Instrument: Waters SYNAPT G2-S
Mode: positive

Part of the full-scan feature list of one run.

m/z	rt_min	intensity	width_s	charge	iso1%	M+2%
451.750	18.11	2.1e2	23	-	-	-
425.828	18.11	1.7e2	33	-	-	-
462.744	18.11	1.6e2	35	-	-	-
414.266	18.16	6.6e2	42	-	-	-
360.882	18.16	5.7e2	75	-	-	-
409.819	18.16	4.9e2	74	-	-	-
317.819	18.16	3.6e2	31	-	-	-
467.792	18.16	3.5e2	51	-	-	-
396.797	18.16	3.5e2	42	-	-	-
554.747	18.16	3.4e2	114	-	-	-
387.845	18.16	3.0e2	39	-	-	-
469.754	18.16	2.8e2	55	-	-	-
370.053	18.16	2.7e2	34	-	-	-
323.832	18.16	2.6e2	33	-	-	-
385.838	18.22	1.1e3	16	-	-	-
411.757	18.22	4.2e2	30	-	-	-
475.810	18.22	3.9e2	30	-	-	-
479.746	18.22	3.4e2	58	-	-	-
289.857	18.22	3.3e2	63	-	-	-
429.771	18.22	3.1e2	28	-	-	-
507.746	18.22	3.0e2	31	-	-	-
356.802	18.22	2.9e2	27	-	-	-
480.277	18.22	2.7e2	107	-	-	-
332.847	18.22	2.4e2	89	-	-	-
275.890	18.30	3.5e2	23	-	-	-
397.792	18.30	3.2e2	38	-	-	-
496.333	18.30	3.0e2	55	-	-	-
255.877	18.30	2.2e2	31	-	-	-
201.888	18.30	2.2e2	50	-	-	-
499.789	18.30	2.0e2	23	-	-	-
441.295	18.30	1.9e2	50	-	-	-
463.821	18.30	1.8e2	30	-	-	-
338.851	18.30	1.7e2	30	-	-	-
489.770	18.30	1.5e2	46	-	-	-
416.835	18.30	1.4e2	22	-	-	-
318.858	18.36	5.0e2	30	-	-	-
269.911	18.36	3.7e2	46	-	-	-
370.831	18.36	3.3e2	53	-	-	-
408.822	18.36	3.2e2	51	-	-	-
391.814	18.36	3.1e2	46	-	-	-
538.282	18.36	3.0e2	30	-	-	-
468.755	18.36	3.0e2	79	-	-	-
419.772	18.36	2.8e2	50	-	-	-
475.776	18.36	2.7e2	42	-	-	-
459.767	18.36	2.3e2	31	-	-	-
405.790	18.36	2.3e2	38	-	-	-
499.763	18.36	1.8e2	27	-	-	-
423.786	18.36	1.7e2	57	-	-	-
365.104	18.42	8.1e2	46	-	-	-
309.865	18.42	5.8e2	30	-	-	-
347.845	18.42	4.2e2	93	-	-	-
497.114	18.42	4.1e2	86	-	-	-
371.817	18.42	3.3e2	23	-	-	-
135.003	18.42	3.0e2	98	-	-	-
364.120	18.42	2.9e2	67	-	-	-
195.912	18.42	2.9e2	30	-	-	-
308.856	18.42	2.3e2	61	-	-	-
431.799	18.42	1.6e2	22	-	-	-
307.865	18.47	9.0e2	38	-	-	-
430.912	18.47	5.3e2	30	-	-	-
424.792	18.47	3.9e2	42	-	-	-
386.842	18.47	3.6e2	97	-	-	-
408.853	18.47	2.6e2	27	-	-	-
527.157	18.47	2.3e2	61	-	-	-
363.866	18.47	1.9e2	35	-	-	-
489.731	18.47	1.8e2	20	-	-	-
635.146	18.47	1.7e2	46	-	-	-
340.802	18.47	1.6e2	43	-	-	-
347.854	18.53	3.6e2	27	-	-	-
262.856	18.53	3.4e2	58	-	-	-
379.792	18.53	3.0e2	107	-	-	-
418.768	18.53	3.0e2	87	-	-	-
295.869	18.61	4.2e2	16	-	-	-
267.872	18.61	2.7e2	67	-	-	-
505.807	18.61	2.4e2	43	-	-	-
364.821	18.61	2.3e2	50	-	-	-
509.748	18.61	2.1e2	38	-	-	-
315.860	18.61	2.0e2	107	-	-	-
370.875	18.61	1.6e2	27	-	-	-
340.839	18.67	5.6e2	28	-	-	-
474.769	18.67	3.5e2	135	-	-	-
319.851	18.67	3.2e2	50	-	-	-
472.762	18.67	2.6e2	35	-	-	-
461.765	18.67	2.5e2	39	-	-	-
217.858	18.67	2.2e2	43	-	-	-
448.779	18.67	2.0e2	24	-	-	-
528.789	18.67	1.6e2	52	-	-	-
481.740	18.67	1.4e2	24	-	-	-
453.785	18.74	3.6e2	33	-	-	-
325.837	18.74	3.6e2	28	-	-	-
454.788	18.74	3.4e2	58	-	-	-
552.752	18.74	3.1e2	63	-	-	-
324.834	18.74	3.1e2	23	-	-	-
462.771	18.74	2.8e2	122	-	-	-
309.935	18.74	2.4e2	56	-	-	-
379.816	18.74	2.3e2	23	-	-	-
314.844	18.80	2.8e2	59	-	-	-
480.784	18.80	2.3e2	79	-	-	-
410.808	18.80	1.3e2	58	-	-	-
365.104	18.88	8.7e2	175	-	-	-
408.794	18.88	3.0e2	36	-	-	-
363.813	18.88	2.8e2	36	-	-	-
337.856	18.88	2.7e2	41	-	-	-
457.768	18.88	2.6e2	31	-	-	-
412.764	18.88	2.5e2	99	-	-	-
419.785	18.88	2.3e2	71	-	-	-
386.796	18.88	2.2e2	52	-	-	-
357.811	18.88	2.1e2	20	-	-	-
332.947	18.88	2.1e2	20	-	-	-
382.834	18.88	2.0e2	28	-	-	-
440.794	18.88	2.0e2	36	-	-	-
305.865	18.88	2.0e2	36	-	-	-
334.817	18.88	1.8e2	24	-	-	-
306.893	18.88	1.4e2	28	-	-	-
470.795	18.94	3.4e2	59	-	-	-
310.870	18.94	3.1e2	39	-	-	-
269.915	18.94	2.8e2	28	-	-	-
457.796	18.94	2.2e2	46	-	-	-
371.807	18.94	1.9e2	63	-	-	-
347.850	18.99	6.6e2	48	-	-	-
369.838	18.99	4.0e2	48	-	-	-
464.077	18.99	3.9e2	48	-	-	-
258.885	18.99	3.0e2	63	-	-	-
391.810	18.99	3.0e2	20	-	-	-
297.837	18.99	2.9e2	36	-	-	-
401.795	18.99	2.5e2	39	-	-	-
508.107	18.99	2.3e2	28	-	-	-
435.781	18.99	2.1e2	55	-	-	-
400.812	18.99	1.8e2	33	-	-	-
367.828	19.07	8.4e2	44	-	-	-
308.870	19.07	5.8e2	20	-	-	-
309.864	19.07	4.5e2	12	-	-	-
403.812	19.07	4.4e2	83	-	-	-
304.893	19.07	3.1e2	95	-	-	-
467.787	19.07	2.7e2	36	-	-	-
475.802	19.07	2.7e2	39	-	-	-
328.872	19.07	2.4e2	33	-	-	-
468.762	19.07	2.1e2	39	-	-	-
507.746	19.07	2.0e2	36	-	-	-
355.807	19.07	2.0e2	36	-	-	-
315.851	19.07	1.9e2	36	-	-	-
425.793	19.07	1.6e2	23	-	-	-
362.925	19.13	7.4e2	16	-	-	-
437.814	19.13	5.3e2	36	-	-	-
552.745	19.13	4.7e2	28	-	-	-
397.799	19.13	3.7e2	44	-	-	-
335.856	19.13	3.6e2	20	-	-	-
392.822	19.13	3.5e2	44	-	-	-
385.797	19.13	2.6e2	36	-	-	-
487.768	19.13	2.0e2	16	-	-	-
337.861	19.21	4.9e2	51	-	-	-
399.808	19.21	4.2e2	16	-	-	-
408.818	19.21	3.4e2	56	-	-	-
387.834	19.21	3.0e2	36	-	-	-
386.803	19.21	2.8e2	64	-	-	-
424.786	19.21	2.8e2	31	-	-	-
377.853	19.21	2.7e2	64	-	-	-
537.780	19.21	1.9e2	33	-	-	-
431.807	19.21	1.8e2	28	-	-	-
554.742	19.21	1.7e2	44	-	-	-
574.740	19.21	1.4e2	36	-	-	-
389.814	19.26	4.6e2	59	-	-	-
234.864	19.26	2.2e2	20	-	-	-
241.883	19.26	2.2e2	59	-	-	-
371.829	19.26	2.2e2	64	-	-	-
486.764	19.26	2.1e2	60	-	-	-
329.847	19.34	6.2e2	44	-	-	-
308.863	19.34	5.6e2	28	-	-	-
464.083	19.34	3.3e2	127	-	-	-
373.813	19.34	2.7e2	31	-	-	-
479.755	19.34	2.6e2	23	-	-	-
546.726	19.34	2.5e2	20	-	-	-
266.916	19.34	2.5e2	24	-	-	-
319.857	19.34	2.3e2	44	-	-	-
561.731	19.34	2.0e2	20	-	-	-
357.808	19.40	4.0e2	24	-	-	-
347.843	19.40	3.3e2	20	-	-	-
355.068	19.40	3.0e2	64	-	-	-
411.759	19.40	2.5e2	20	-	-	-
395.798	19.40	2.3e2	60	-	-	-
355.801	19.40	1.9e2	31	-	-	-
493.778	19.40	1.6e2	31	-	-	-
269.907	19.46	5.0e2	59	-	-	-
302.849	19.46	3.8e2	28	-	-	-
453.781	19.46	2.9e2	31	-	-	-
317.817	19.46	2.8e2	147	-	-	-
341.840	19.46	2.6e2	87	-	-	-
412.804	19.46	2.1e2	51	-	-	-
349.072	19.46	1.8e2	31	-	-	-
299.831	19.46	1.7e2	28	-	-	-
441.294	19.46	1.5e2	39	-	-	-
385.842	19.54	1.0e3	149	-	-	-
392.815	19.54	8.4e2	56	-	-	-
379.821	19.54	5.7e2	64	-	-	-
380.825	19.54	3.8e2	52	-	-	-
484.755	19.54	3.1e2	72	-	-	-
270.913	19.54	3.0e2	44	-	-	-
467.795	19.54	3.0e2	41	-	-	-
411.794	19.54	2.7e2	36	-	-	-
375.815	19.54	2.6e2	44	-	-	-
401.804	19.59	4.5e2	44	-	-	-
434.782	19.59	3.6e2	43	-	-	-
371.805	19.59	2.7e2	62	-	-	-
486.755	19.59	2.6e2	77	-	-	-
664.176	19.59	2.6e2	39	-	-	-
291.858	19.59	2.5e2	109	-	-	-
293.876	19.59	2.0e2	49	-	-	-
407.816	19.67	9.0e2	31	-	-	-
285.883	19.67	6.9e2	36	-	-	-
318.859	19.67	6.3e2	62	-	-	-
330.850	19.67	3.9e2	24	-	-	-
418.776	19.67	3.7e2	56	-	-	-
479.745	19.67	3.7e2	36	-	-	-
352.831	19.67	2.9e2	28	-	-	-
409.811	19.67	2.7e2	56	-	-	-
355.074	19.67	2.4e2	31	-	-	-
334.823	19.73	5.2e2	107	-	-	-
370.050	19.73	3.2e2	138	-	-	-
387.806	19.73	3.0e2	124	-	-	-
447.816	19.73	3.0e2	43	-	-	-
484.763	19.73	2.7e2	39	-	-	-
441.788	19.73	2.5e2	28	-	-	-
456.760	19.73	2.0e2	36	-	-	-
332.841	19.73	1.8e2	60	-	-	-
410.802	19.73	1.6e2	36	-	-	-
336.860	19.81	3.3e2	135	-	-	-
340.843	19.81	3.3e2	33	-	-	-
429.234	19.81	3.0e2	90	-	-	-
424.898	19.81	2.7e2	71	-	-	-
354.869	19.81	2.4e2	64	-	-	-
295.831	19.81	2.2e2	20	-	-	-
429.771	19.81	2.2e2	47	-	-	-
413.794	19.81	2.0e2	31	-	-	-
318.852	19.86	5.6e2	36	-	-	-
269.911	19.86	4.7e2	41	-	-	-
439.795	19.86	4.4e2	64	-	-	-
376.855	19.86	3.7e2	43	-	-	-
333.822	19.86	1.8e2	24	-	-	-
311.836	19.92	5.9e2	84	-	-	-
275.887	19.92	4.6e2	48	-	-	-
411.758	19.92	4.1e2	52	-	-	-
217.861	19.92	3.5e2	44	-	-	-
464.777	19.92	3.5e2	44	-	-	-
257.887	19.92	3.2e2	48	-	-	-
462.775	19.92	2.7e2	60	-	-	-
312.840	19.92	2.5e2	77	-	-	-
341.844	19.92	2.4e2	44	-	-	-
507.781	19.92	2.2e2	64	-	-	-
383.809	19.92	2.1e2	33	-	-	-
408.830	19.92	2.1e2	60	-	-	-
286.887	19.92	1.9e2	33	-	-	-
424.790	20.00	3.8e2	28	-	-	-
391.816	20.00	3.7e2	24	-	-	-
412.790	20.00	3.6e2	56	-	-	-
409.816	20.00	3.4e2	56	-	-	-
425.799	20.00	3.1e2	36	-	-	-
368.824	20.00	1.2e2	36	-	-	-
339.828	20.06	4.9e2	71	-	-	-
345.850	20.06	3.8e2	134	-	-	-
403.803	20.06	3.7e2	39	-	-	-
509.749	20.06	2.4e2	44	-	-	-
316.864	20.06	2.3e2	75	-	-	-
400.795	20.06	2.0e2	31	-	-	-
389.823	20.06	2.0e2	28	-	-	-
392.807	20.14	4.3e2	44	-	-	-
264.863	20.14	3.4e2	64	-	-	-
350.823	20.14	2.8e2	83	-	-	-
381.786	20.14	2.0e2	21	-	-	-
480.948	20.14	1.8e2	52	-	-	-
347.815	20.19	5.0e2	126	-	-	-
467.795	20.19	3.3e2	23	-	-	-
310.871	20.19	3.0e2	67	-	-	-
411.792	20.19	2.9e2	95	-	-	-
375.855	20.19	2.7e2	56	-	-	-
464.741	20.19	2.4e2	36	-	-	-
396.791	20.27	7.9e2	59	-	-	-
335.867	20.27	6.9e2	39	-	-	-
402.810	20.27	6.3e2	84	-	-	-
370.833	20.27	4.7e2	52	-	-	-
387.841	20.27	3.6e2	146	-	-	-
405.847	20.27	2.5e2	72	-	-	-
477.779	20.27	2.4e2	75	-	-	-
382.836	20.27	2.4e2	44	-	-	-
425.789	20.27	2.4e2	33	-	-	-
425.823	20.27	2.3e2	36	-	-	-
492.774	20.27	2.2e2	36	-	-	-
363.855	20.33	3.9e2	31	-	-	-
325.838	20.33	3.8e2	35	-	-	-
251.902	20.33	3.4e2	23	-	-	-
388.841	20.33	2.8e2	36	-	-	-
322.832	20.33	2.3e2	28	-	-	-
412.769	20.33	2.2e2	64	-	-	-
369.827	20.38	9.0e2	28	-	-	-
280.872	20.38	3.3e2	33	-	-	-
357.806	20.38	2.9e2	56	-	-	-
280.904	20.38	2.6e2	75	-	-	-
397.834	20.38	2.6e2	20	-	-	-
408.824	20.38	2.5e2	59	-	-	-
262.923	20.38	2.4e2	28	-	-	-
429.766	20.38	1.5e2	24	-	-	-
367.834	20.46	9.1e2	35	-	-	-
552.753	20.46	3.8e2	72	-	-	-
434.778	20.46	3.8e2	151	-	-	-
297.835	20.46	3.3e2	39	-	-	-
385.809	20.46	2.9e2	51	-	-	-
317.823	20.46	2.8e2	44	-	-	-
375.841	20.46	2.7e2	80	-	-	-
554.740	20.46	2.5e2	31	-	-	-
441.296	20.46	2.5e2	21	-	-	-
371.833	20.46	2.1e2	39	-	-	-
454.787	20.46	2.1e2	44	-	-	-
353.832	20.46	2.1e2	56	-	-	-
489.743	20.46	1.7e2	59	-	-	-
459.757	20.46	1.7e2	39	-	-	-
207.903	20.46	1.6e2	28	-	-	-
385.842	20.52	1.1e3	179	1	33	-
330.850	20.52	3.7e2	20	-	-	-
469.796	20.52	3.2e2	56	-	-	-
357.833	20.52	2.6e2	48	-	-	-
380.819	20.52	2.6e2	33	-	-	-
281.100	20.52	2.4e2	67	-	-	-
241.888	20.52	1.9e2	44	-	-	-
335.832	20.52	1.9e2	28	-	-	-
456.760	20.52	1.9e2	41	-	-	-
375.815	20.52	1.8e2	23	-	-	-
399.799	20.60	8.5e2	79	-	-	-
373.812	20.60	3.3e2	80	-	-	-
389.811	20.60	3.0e2	23	-	-	-
355.073	20.60	2.3e2	28	-	-	-
428.871	20.60	1.9e2	44	-	-	-
414.794	20.60	1.7e2	36	-	-	-
381.076	20.60	1.5e2	31	-	-	-
370.837	20.66	3.9e2	111	-	-	-
394.789	20.66	2.9e2	87	-	-	-
418.775	20.66	2.9e2	67	-	-	-
276.907	20.66	2.6e2	31	-	-	-
297.872	20.66	2.3e2	39	-	-	-
327.844	20.66	1.8e2	16	-	-	-
472.768	20.66	1.7e2	28	-	-	-
309.853	20.74	3.9e2	43	-	-	-
418.879	20.74	3.0e2	23	-	-	-
401.771	20.74	2.7e2	154	-	-	-
427.769	20.74	2.5e2	36	-	-	-
308.856	20.74	2.5e2	20	-	-	-
479.752	20.74	2.5e2	43	-	-	-
471.797	20.74	2.4e2	39	-	-	-
462.268	20.74	2.4e2	39	-	-	-
477.773	20.74	2.2e2	39	-	-	-
464.081	20.74	2.1e2	31	-	-	-
410.826	20.74	2.1e2	48	-	-	-
379.787	20.74	1.8e2	31	-	-	-
507.774	20.74	1.7e2	16	-	-	-
368.832	20.79	4.3e2	28	-	-	-
468.755	20.79	3.4e2	15	-	-	-
414.274	20.79	3.0e2	56	-	-	-
413.841	20.79	2.4e2	20	-	-	-
305.861	20.79	2.1e2	39	-	-	-
224.911	20.85	8.4e2	44	-	-	-
392.820	20.85	4.8e2	52	-	-	-
269.872	20.85	4.6e2	56	-	-	-
325.835	20.85	4.2e2	28	-	-	-
304.891	20.85	4.0e2	33	-	-	-
246.888	20.85	3.6e2	44	-	-	-
258.885	20.85	3.6e2	75	-	-	-
302.890	20.85	3.1e2	41	-	-	-
393.817	20.85	2.4e2	36	-	-	-
464.769	20.85	2.2e2	64	-	-	-
397.801	20.93	3.6e2	31	-	-	-
412.792	20.93	3.6e2	52	-	-	-
355.070	20.93	2.9e2	103	-	-	-
394.823	20.93	1.7e2	35	-	-	-
575.722	20.93	1.6e2	33	-	-	-
218.927	20.98	8.5e2	69	-	-	-
340.844	20.98	3.7e2	31	-	-	-
289.858	20.98	3.6e2	103	-	-	-
362.929	20.98	3.1e2	48	-	-	-
429.244	20.98	3.0e2	52	-	-	-
263.861	20.98	2.9e2	64	-	-	-
333.862	20.98	2.6e2	41	-	-	-
422.854	20.98	2.2e2	95	-	-	-
408.789	20.98	1.9e2	36	-	-	-
236.907	20.98	1.8e2	36	-	-	-
313.845	20.98	1.5e2	28	-	-	-
328.875	21.06	6.7e2	56	-	-	-
320.864	21.06	3.4e2	36	-	-	-
307.084	21.06	3.3e2	20	-	-	-
319.819	21.06	2.7e2	28	-	-	-
386.807	21.06	2.5e2	36	-	-	-
412.762	21.06	2.4e2	96	-	-	-
281.096	21.06	1.8e2	20	-	-	-
379.822	21.12	5.6e2	67	-	-	-
257.887	21.12	4.6e2	120	-	-	-
302.079	21.12	4.5e2	103	-	-	-
251.900	21.12	3.9e2	60	-	-	-
467.790	21.12	3.5e2	48	-	-	-
505.805	21.12	3.3e2	23	-	-	-
319.859	21.12	3.0e2	24	-	-	-
310.867	21.12	2.8e2	72	-	-	-
241.883	21.12	2.7e2	60	-	-	-
405.841	21.12	2.6e2	39	-	-	-
